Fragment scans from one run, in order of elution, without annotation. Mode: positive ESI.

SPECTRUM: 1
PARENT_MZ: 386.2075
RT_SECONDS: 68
119.0858 -> 0.05
157.0995 -> 0.05
159.0817 -> 0.14
173.1319 -> 0.14
183.1169 -> 0.04
187.1099 -> 0.04
201.1272 -> 0.12
215.1431 -> 0.31
219.1363 -> 0.20
281.1757 -> 0.06
313.1200 -> 1.00
351.2221 -> 0.05
369.1841 -> 0.27
386.2126 -> 0.34
//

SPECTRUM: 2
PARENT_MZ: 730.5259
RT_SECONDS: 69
244.2250 -> 0.05
263.1291 -> 0.05
274.2714 -> 1.00
275.2722 -> 0.16
369.1888 -> 0.06
415.2148 -> 0.22
457.2737 -> 0.05
457.2891 -> 0.05
547.3389 -> 0.16
565.1151 -> 0.06
617.1919 -> 0.14
624.1876 -> 0.26
624.2063 -> 0.07
730.5352 -> 0.78
//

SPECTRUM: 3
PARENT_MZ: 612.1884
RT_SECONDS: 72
215.1445 -> 0.02
223.0538 -> 0.10
271.2050 -> 0.06
274.2703 -> 0.02
279.1147 -> 0.13
335.1808 -> 0.14
407.0104 -> 0.02
483.0316 -> 0.02
483.0474 -> 0.02
539.0978 -> 0.28
551.3668 -> 0.01
565.1523 -> 0.05
595.1563 -> 1.00
612.1874 -> 0.56
//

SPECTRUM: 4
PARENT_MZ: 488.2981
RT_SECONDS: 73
119.0858 -> 0.23
133.0643 -> 0.14
135.0807 -> 0.08
231.1045 -> 0.08
249.1134 -> 0.15
277.2151 -> 0.17
281.1387 -> 0.07
359.2044 -> 0.33
415.2088 -> 0.45
435.3856 -> 0.27
453.2419 -> 0.08
471.2654 -> 0.08
471.3343 -> 1.00
488.2928 -> 0.50
//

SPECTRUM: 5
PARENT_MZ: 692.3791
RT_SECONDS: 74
119.0920 -> 0.06
149.0236 -> 0.22
205.0885 -> 0.24
263.1200 -> 0.15
279.1587 -> 0.90
296.1872 -> 0.12
397.2004 -> 1.00
465.2203 -> 0.03
557.1534 -> 0.08
616.1686 -> 0.03
632.1608 -> 0.21
633.1281 -> 0.03
//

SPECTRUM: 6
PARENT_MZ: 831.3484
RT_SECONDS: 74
435.1584 -> 1.00
520.3421 -> 0.02
542.3252 -> 0.04
544.3386 -> 0.04
616.1774 -> 0.03
786.0300 -> 0.05
//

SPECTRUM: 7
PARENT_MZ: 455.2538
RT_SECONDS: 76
59.0632 -> 0.68
119.0872 -> 0.20
291.1650 -> 0.06
391.3527 -> 0.07
395.3528 -> 0.32
401.3536 -> 0.14
438.3372 -> 0.15
455.2521 -> 1.00
//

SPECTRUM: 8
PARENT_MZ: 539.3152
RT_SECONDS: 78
104.1084 -> 0.05
240.0972 -> 0.02
319.1930 -> 0.04
337.2716 -> 0.03
455.1861 -> 0.06
468.3970 -> 0.02
473.2038 -> 0.02
502.2649 -> 0.03
502.3312 -> 0.11
504.4077 -> 0.02
509.7852 -> 0.04
520.3484 -> 0.02
521.4163 -> 0.02
539.3138 -> 1.00
//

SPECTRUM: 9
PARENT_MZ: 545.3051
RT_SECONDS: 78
86.0975 -> 0.04
104.1076 -> 0.21
105.1102 -> 0.06
125.0005 -> 0.06
184.0735 -> 1.00
185.0765 -> 0.24
258.1115 -> 0.03
527.3322 -> 0.47
543.6003 -> 0.04
//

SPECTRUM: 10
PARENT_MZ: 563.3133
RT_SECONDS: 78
104.1099 -> 0.09
162.9501 -> 0.02
184.0728 -> 0.02
203.0467 -> 0.02
240.1034 -> 0.04
343.1955 -> 0.05
367.1949 -> 0.03
479.1832 -> 0.07
502.3151 -> 0.11
503.1847 -> 0.07
526.2491 -> 0.01
526.3291 -> 0.03
533.7747 -> 0.03
563.3134 -> 1.00
//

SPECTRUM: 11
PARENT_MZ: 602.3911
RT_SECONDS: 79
104.1071 -> 0.05
184.0724 -> 0.10
439.2119 -> 0.01
486.2820 -> 0.03
502.3421 -> 0.01
526.3317 -> 0.05
542.3067 -> 0.02
544.3401 -> 1.00
550.3058 -> 0.01
602.3950 -> 0.09
//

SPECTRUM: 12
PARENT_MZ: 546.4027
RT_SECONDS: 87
86.0971 -> 0.03
104.1070 -> 0.06
121.0650 -> 0.02
125.0000 -> 0.03
133.0850 -> 0.03
165.0899 -> 0.02
177.1117 -> 0.02
184.0732 -> 1.00
247.2062 -> 0.03
291.2310 -> 0.06
335.2571 -> 0.02
403.2320 -> 0.08
528.3418 -> 0.15
529.3728 -> 0.35
//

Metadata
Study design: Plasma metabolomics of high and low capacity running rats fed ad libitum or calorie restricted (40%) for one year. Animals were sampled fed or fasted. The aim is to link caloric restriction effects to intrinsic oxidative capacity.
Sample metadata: run type: pooled QC; method: reversed phase LC-QTOF
Data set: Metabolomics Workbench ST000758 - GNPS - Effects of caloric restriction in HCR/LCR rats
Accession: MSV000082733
